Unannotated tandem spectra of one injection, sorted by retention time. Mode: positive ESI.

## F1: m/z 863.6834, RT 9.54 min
strong (>30%): 227.2014 255.2322 283.2630 311.2956
medium (5-30%): 228.2047 256.2341 284.2664 312.2963 461.2443
weak (<5%): 89.0597 123.1138 135.9970 160.1926 261.1311 261.7711 282.9349 285.2742 310.0268 311.2439 327.2923 345.1490 401.1805 445.2004 460.2267 462.2105 477.2147 593.2647 668.4719

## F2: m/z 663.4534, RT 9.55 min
strong (>30%): 327.0788 383.1396 439.2044 495.2641 496.2707 551.3267 607.3918 608.3926 663.4544
medium (5-30%): 147.1174 251.0453 328.0808 384.1465 440.2061 552.3312
weak (<5%): 117.0697 161.1290 233.0389 252.0479 269.0578 307.1060 363.1682 385.1542 441.2069 496.2182 497.2586 497.2904 609.4011

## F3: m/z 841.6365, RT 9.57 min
strong (>30%): 841.6378
weak (<5%): 169.0501 178.0978 255.2328 256.2274 257.2251 283.2610 284.2685 311.2820 312.3029 445.2603 539.5533 545.4625 557.5836 585.3868 613.4286 837.5184 837.6937 838.4525 838.6777 839.5103 839.6093

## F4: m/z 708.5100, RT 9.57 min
strong (>30%): 439.2017 495.2652 496.2726 551.3252 663.4555
medium (5-30%): 146.1228 147.1167 251.0410 298.2776 325.9484 327.0768 383.1385 440.2199 552.3149 607.3842 608.4106 646.6000 662.8207 664.4606 665.4495 708.5090
weak (<5%): 175.0156 328.0767 339.2060 413.4073 441.2235 659.1373 664.4005

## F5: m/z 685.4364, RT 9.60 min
strong (>30%): 685.4365
medium (5-30%): 90.0535 96.0810 136.0791 262.2484 280.0940 280.2578 281.2712 312.3075 437.3681 456.4111 472.3937 507.3011 552.3668 637.5003 648.6124 664.6082 665.6259 681.4389 682.5143 682.6273 683.4349 683.6395
weak (<5%): 95.0862 123.1140 251.2632 442.2181 495.2599

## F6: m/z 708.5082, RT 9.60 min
strong (>30%): 327.0781 495.2631 551.3278 607.3876 663.4529
medium (5-30%): 81.0307 117.0876 133.0991 240.0384 289.0956 310.1153 311.3235 383.1358 439.1963 439.2319 440.2039 454.4203 496.2523 552.3372 608.3887 664.4600 665.4485 702.5456 705.0188 705.4306 705.4949 705.6279 706.5217

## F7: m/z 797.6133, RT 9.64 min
strong (>30%): 797.6107
weak (<5%): 255.2330 283.2627 311.2950 541.3655 793.6600 794.6584 795.6283 795.6553

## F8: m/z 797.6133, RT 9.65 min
strong (>30%): 797.6110
weak (<5%): 227.2036 283.2604 284.2701 311.2935 312.3001 793.6528 794.6588

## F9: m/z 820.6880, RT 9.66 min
strong (>30%): 311.2936 820.6853
medium (5-30%): 109.0986 177.1519 227.2023 255.2353 256.2350 283.2630 284.2624 310.2771
weak (<5%): 83.0865 228.2035 281.2777 281.7971 283.7039 299.2484 310.2612 347.2779 406.1736 513.7049 541.3156 673.9562 759.6262 774.7965 808.0620 817.5679

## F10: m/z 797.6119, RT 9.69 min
strong (>30%): 797.6116
weak (<5%): 215.1783 227.2043 255.2368 284.2628 292.2462 309.2761 793.6885 795.6301

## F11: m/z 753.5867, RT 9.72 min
strong (>30%): 753.5854
weak (<5%): 311.3007 454.8812 469.2961 470.3270 571.9523 650.6884 698.6879 709.3703 733.7271 749.6374 750.6339 751.6145

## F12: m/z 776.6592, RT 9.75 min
strong (>30%): 776.6624
medium (5-30%): 227.1650 227.2059 228.2040 255.2341 256.2480 283.2597 309.3018 311.3004 741.9611 773.6124 774.5370
weak (<5%): 415.3548 485.0753 612.5912 695.5848 770.7242 773.5316 773.5787

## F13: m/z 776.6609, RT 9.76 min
strong (>30%): 776.6567
medium (5-30%): 224.8676 227.2013 255.2304 283.2603 309.2745 311.2917 774.6082
weak (<5%): 165.0871 276.1096 283.2268 283.2968 310.3101 311.7651 313.1621 313.2890 313.3198 315.7634 441.3434 477.4534 690.4662 739.0576 767.2960 773.4708 773.6703 774.0363

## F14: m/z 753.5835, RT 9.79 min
strong (>30%): 753.5860
medium (5-30%): 750.6292
weak (<5%): 134.0563 143.0843 162.1380 175.1131 193.1395 255.2345 266.1754 272.2072 274.2180 404.9581 410.3109 553.4116 554.4102 679.5841 690.5203 692.5439 692.5894 694.5545 696.5902 709.3821 733.7093 749.6298 751.0375 751.4894 751.5941 751.6713

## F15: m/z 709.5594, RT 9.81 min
strong (>30%): 709.5557
weak (<5%): 133.0798 157.1239 210.1211 227.2026 294.2393 311.2959 364.6581 379.0522 380.3086 408.3144 425.2787 433.0070 481.3626 482.3718 519.9828 662.4508 700.5810 706.5417 707.4531 707.4969 707.9557

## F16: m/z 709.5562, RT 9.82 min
strong (>30%): 709.5588
weak (<5%): 255.2337 256.2392 257.2326 277.2080 329.7288 367.3008 528.4406 595.2235 604.2270 647.3661 670.6630 702.6399 706.4207 706.5153 707.4589

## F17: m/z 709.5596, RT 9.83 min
strong (>30%): 709.5604
weak (<5%): 141.0690 228.2004 255.2353 256.2323 263.7920 333.2759 425.2892 481.3123 599.7200 681.2985 705.6315 706.5703 706.7303 707.4172

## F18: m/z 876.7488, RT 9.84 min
strong (>30%): 876.7490
medium (5-30%): 283.2633 311.2946
weak (<5%): 269.1308 283.0671 284.2611 312.3026 313.2840 320.2721 333.2109 433.2034 446.1930 492.2589 536.2208 594.2825 595.2722 626.8255 799.3591 820.3838 847.9536 872.3010 872.5633 873.5845 874.8877

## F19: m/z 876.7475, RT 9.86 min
strong (>30%): 311.2921 876.7507
medium (5-30%): 283.2590 312.2960 594.2779 873.6773
weak (<5%): 81.0615 117.0877 227.1909 284.2599 285.2771 299.1420 312.2471 313.3015 358.1302 391.2007 415.3475 420.2259 461.2283 549.2685 553.3889 592.2672 597.4192 601.3695 721.4301

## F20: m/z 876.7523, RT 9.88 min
strong (>30%): 311.2931 876.7475
medium (5-30%): 283.2674 312.2993
weak (<5%): 123.1130 223.0946 284.2603 311.1960 311.7902 314.3581 339.3233 397.1572 407.2939 432.1908 443.3756 444.3683 460.2177 473.1982 525.2916 593.2633 595.2737 598.4296 769.5729 857.6576 870.9435 872.3359 872.5758 874.6495

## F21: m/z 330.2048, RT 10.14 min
strong (>30%): 124.0870 148.0866 165.1118 207.1247
medium (5-30%): 83.0581 119.0149 125.0717 125.0919 149.0951 149.1241 166.1156 174.9010 178.0721 190.0963 190.8737 197.8886 208.1203 208.8788 230.1241 230.8879 237.9138 255.9089 260.8987 282.8783 284.8859 286.8633 304.8695 305.8622

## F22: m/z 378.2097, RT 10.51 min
strong (>30%): 337.1777 355.1901
medium (5-30%): 93.0670 123.0841 128.9641 151.0237 159.0135 165.9707 174.9914 176.9958 183.0164 192.9893 227.0363 265.8690 269.8579 275.8717 283.1059 284.1054 305.0905 315.1805 331.1323 333.1370 333.1768 335.1645 336.1653 353.1695 356.1953 357.8478

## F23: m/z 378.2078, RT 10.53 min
strong (>30%): 335.1688 355.1903 356.1920
medium (5-30%): 116.9614 140.9897 148.9840 162.9727 163.0229 165.0201 179.0467 202.9888 215.9019 217.0324 219.0315 229.0656 237.0654 252.8533 267.0892 275.1155 293.8760 329.8215 332.8182 334.1606 336.1719 337.1741 338.1922 353.1877 375.8123

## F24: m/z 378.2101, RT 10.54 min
strong (>30%): 335.1624 355.1918 356.1964
medium (5-30%): 119.0876 136.0175 136.9882 151.9989 162.9683 174.9978 181.0309 193.0673 210.0244 215.9089 226.0229 253.8253 269.0904 273.8522 283.0987 314.8499 331.8262 332.1459 333.1518 334.1556 337.1825 352.1880 353.1709 353.2136 354.1892

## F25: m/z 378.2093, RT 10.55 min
strong (>30%): 335.1662 355.1907 356.1962
medium (5-30%): 109.1017 113.8780 128.9596 138.9813 165.0377 180.0603 197.8880 219.8717 235.9921 236.8804 243.0709 245.8769 253.8856 284.6866 297.8396 328.3305 331.3205 332.1525 336.1752 336.6731 337.1718 353.1855 353.2063 355.8582 367.7976

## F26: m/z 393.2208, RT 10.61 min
strong (>30%): 307.1354 347.1852 348.1875
medium (5-30%): 89.0582 141.0010 146.9926 149.0251 149.9986 154.9831 161.0291 165.0015 197.0232 226.8929 233.8021 238.0303 252.0863 268.8450 281.1073 305.1227 325.1469 327.1741 329.1785 344.3462 348.8117 355.2083 357.8207 365.2093 393.2160

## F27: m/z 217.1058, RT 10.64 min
strong (>30%): 217.1073
medium (5-30%): 86.9524 128.9884 129.9741 135.0514 140.9890 145.9633 146.9638 147.9701 153.9563 156.9880 159.9721 175.9740 180.8957 193.9500 194.9727 198.2064 201.8876 213.8768
weak (<5%): 165.9727

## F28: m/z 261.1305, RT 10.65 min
strong (>30%): 261.1299
medium (5-30%): 102.9740 159.9694 160.8789 170.9438 176.9460 190.8687 194.8701 195.8966 212.0113 214.8961 214.9292 224.0114 227.9658 237.9444 238.9194 239.9206 249.2833 250.8461 254.9609

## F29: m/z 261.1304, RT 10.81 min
strong (>30%): 261.1273
medium (5-30%): 132.9712 144.8875 153.0632 155.9777 166.9760 186.9342 193.0113 214.9313 220.9273 226.8803 232.9123 236.9120 237.9123 237.9437 242.0075 248.8773 250.9103 255.9147
weak (<5%): 233.0684 238.8871

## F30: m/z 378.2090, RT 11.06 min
strong (>30%): 138.9832 165.0389 215.0546 335.1657 355.1906 356.1892
medium (5-30%): 80.0484 95.0468 140.9996 158.9705 166.1706 166.9784 179.0506 180.9907 186.0095 189.0367 207.0869 253.9359 266.8367 295.8122 314.1354 316.0123 333.1624 337.1749 339.3783 351.1917 353.1796 354.8942

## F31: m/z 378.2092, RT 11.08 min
strong (>30%): 335.1660 355.1974 356.1958
medium (5-30%): 81.0692 142.9952 150.9899 160.9997 164.9985 189.0343 197.0099 224.0132 229.0393 242.9128 268.0699 309.3519 329.0941 329.8236 331.1755 331.2240 334.8322 336.1672 337.1857 338.1852 351.8419 353.1708 353.1985 354.1817 372.7998

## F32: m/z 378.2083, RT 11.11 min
strong (>30%): 335.1692 336.1684 355.1986
medium (5-30%): 130.9916 149.0139 151.9909 152.9991 166.0030 166.9770 205.9684 227.2007 255.0683 277.0910 283.1179 285.8464 297.1112 297.1519 299.1205 318.8246 327.3310 331.8637 333.1425 334.1876 337.1805 351.1788 353.1766 354.1728 362.8411

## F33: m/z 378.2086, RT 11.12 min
strong (>30%): 355.1872 356.1912
medium (5-30%): 127.9963 147.9770 163.1157 163.9731 165.0377 183.0486 193.0512 205.0283 234.0676 234.0921 252.0683 257.0873 275.0745 279.0778 285.8324 330.1621 333.1461 335.1693 337.1920 338.8897 342.8084 349.3781 353.1794 355.1124 356.0440 356.4037

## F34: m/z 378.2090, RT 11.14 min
strong (>30%): 336.1697 355.1936
medium (5-30%): 135.0779 141.0051 149.0023 150.9640 186.0110 188.0148 193.0667 197.9960 199.0382 221.0857 248.0387 251.8416 255.0669 300.3675 332.8303 333.1591 334.0740 334.1561 335.1652 337.1924 342.0645 345.3283 351.1819 353.1787 356.1938 376.2372

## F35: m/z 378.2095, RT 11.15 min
strong (>30%): 335.1646 355.1951
medium (5-30%): 107.0837 119.0873 142.9660 149.0028 186.0050 191.0724 208.8875 212.9143 215.0384 243.0806 251.8430 288.8747 292.8635 318.3362 323.8449 333.1656 334.1563 337.1768 347.8342 351.1845 352.9040 353.1672 353.2035 354.8723 355.1533 356.1981

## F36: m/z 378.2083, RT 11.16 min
strong (>30%): 227.2035 333.1714 335.1671 355.1896
medium (5-30%): 89.0589 131.9736 150.9844 151.9783 156.9797 166.9834 180.0178 191.0048 194.0378 215.0439 221.0981 235.0627 238.0647 256.0641 283.9929 319.1595 326.8900 331.8239 332.8727 351.1587 356.1938 357.2046 360.8296 376.2264

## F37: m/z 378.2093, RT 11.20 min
strong (>30%): 335.1689 337.1838 355.1929
medium (5-30%): 138.9834 143.9495 152.9844 168.9268 169.0078 170.0364 186.9700 195.1257 203.0263 225.8652 228.2023 236.0744 237.0326 277.8712 282.0919 286.3394 295.9677 319.8239 331.2147 336.1669 342.8474 353.1021 353.1799 353.8469 355.1460

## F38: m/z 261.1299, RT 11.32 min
strong (>30%): 261.1305
medium (5-30%): 109.8793 123.1156 149.0898 150.1307 157.0672 164.9812 167.1101 189.1625 192.0981 204.9190 205.8759 214.9330 238.9623 255.1205
weak (<5%): 220.9919 226.8921

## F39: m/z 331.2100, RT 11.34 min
strong (>30%): 329.1927 331.2080
medium (5-30%): 83.0827 97.1040 115.9789 122.1026 124.0897 141.0009 141.0550 144.0894 153.0917 175.0422 189.1220 199.0914 206.8819 208.8850 216.1279 224.9267 226.9049 227.1937 227.9790 234.0670 247.2309 251.1619 252.1471 253.9094 266.2534 306.3780

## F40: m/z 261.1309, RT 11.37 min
strong (>30%): 261.1276
medium (5-30%): 84.9568 121.9569 129.9723 156.9867 171.1165 174.9922 199.1900 208.8842 238.8811 239.0597 243.1371 244.1594 259.1191
weak (<5%): 241.1369

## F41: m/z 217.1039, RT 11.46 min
strong (>30%): 217.1028
medium (5-30%): 80.9476 133.9260 138.0152 146.9929 152.9420 215.0953

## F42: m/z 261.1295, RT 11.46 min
strong (>30%): 261.1293
medium (5-30%): 102.0893 136.9539 200.0806 208.0076 214.9277 237.0247 246.8967

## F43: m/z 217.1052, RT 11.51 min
strong (>30%): 217.1048
medium (5-30%): 90.9473 128.1040 128.9525 131.9776 135.0882 174.1849
weak (<5%): 150.9829

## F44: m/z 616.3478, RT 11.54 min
strong (>30%): 286.0668
medium (5-30%): 86.0582 98.9799 99.9857 105.0494 123.9659 155.0782 157.0091 163.1098 171.0079 225.0147 232.0382 243.0208 246.1460 287.0744 298.1234 311.2972 313.2740 321.0060 329.7188 380.0198 393.3192 394.9598 401.0078 410.8147 606.2584 614.3436 616.3396

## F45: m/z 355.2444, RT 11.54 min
strong (>30%): 355.2434
medium (5-30%): 145.0506 149.1311 177.0292 182.9581 191.9279 195.1217 197.0179 243.2095 337.9939 350.1094

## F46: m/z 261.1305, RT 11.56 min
strong (>30%): 261.1311
medium (5-30%): 205.9414 238.0064 259.2056
weak (<5%): 259.1138

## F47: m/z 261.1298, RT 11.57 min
strong (>30%): 261.1319
medium (5-30%): 208.8782 254.8911 259.1188

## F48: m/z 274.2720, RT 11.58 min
strong (>30%): 274.2715
medium (5-30%): 127.0740 137.0030 163.0398 210.2166 231.8515
weak (<5%): 85.0638 106.0873 233.8522 255.1353

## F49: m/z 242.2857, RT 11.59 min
strong (>30%): 242.2863
medium (5-30%): 99.0400 99.1153 114.1386 137.0940 160.0115 171.0914 206.1176 213.8883 221.8705 225.0410 236.8757

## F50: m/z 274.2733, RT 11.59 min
strong (>30%): 274.2706
medium (5-30%): 89.0531 102.0896 125.0956 139.0765 151.1463 210.9279 256.2628

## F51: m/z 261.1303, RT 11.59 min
strong (>30%): 261.1306
medium (5-30%): 146.6706 147.6889 174.1140

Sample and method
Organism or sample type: Homo sapiens
MS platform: maXis
Study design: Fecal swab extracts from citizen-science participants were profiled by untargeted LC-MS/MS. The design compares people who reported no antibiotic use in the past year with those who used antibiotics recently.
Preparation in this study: Swab heads extracted with 90% ethanol, sonicated, dried and resuspended; RP-HPLC (Kinetex C18) with Bruker Impact HD qTOF, positive ESI, data-dependent MS/MS, 13 min gradient.
Material: feces (swab extract)
Extract: 90% ethanol
Method: RP C18 LC-MS/MS positive, maXis qTOF
Project: AMG 500 antibiotics 09222016
Tags: Fecal, American Gut, antibiotic
MassIVE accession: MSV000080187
